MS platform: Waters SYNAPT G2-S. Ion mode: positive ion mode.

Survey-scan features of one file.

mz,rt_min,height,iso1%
213.070,9.56,7.2e2,-
299.106,9.58,4.0e3,-
385.141,9.58,1.9e3,-
430.155,9.58,1.1e3,-
446.129,9.58,1.1e3,32
288.083,9.58,1.0e3,-
289.067,9.58,9.5e2,-
423.192,9.58,6.7e2,-
402.092,9.63,1.4e3,-
471.176,9.63,1.1e3,-
764.626,9.64,7.0e2,-
265.112,9.66,1.5e3,-
487.497,9.66,1.0e3,-
487.149,9.66,9.9e2,-
376.095,9.66,6.1e2,-
315.080,9.68,2.9e3,20
401.115,9.68,2.1e3,20
304.057,9.68,7.4e2,-
659.223,9.68,7.4e2,-
310.127,9.71,1.0e3,21
194.151,9.71,7.3e2,-
302.100,9.71,6.4e2,-
294.168,9.71,6.2e2,-
297.140,9.72,1.9e4,17
240.229,9.72,7.4e2,-
226.104,9.76,1.9e3,-
158.949,9.78,1.4e3,-
280.960,9.79,2.7e3,12
454.809,9.79,6.1e2,-
416.854,9.81,1.2e3,-
293.094,9.81,9.8e2,-
302.942,9.81,9.4e2,-
336.889,9.83,1.1e3,-
764.628,9.83,9.9e2,-
332.880,9.83,7.2e2,-
182.985,9.84,1.2e3,-
234.904,9.86,6.5e2,-
515.530,9.90,1.3e3,-
810.365,9.90,6.4e2,-
149.024,9.93,6.3e2,-
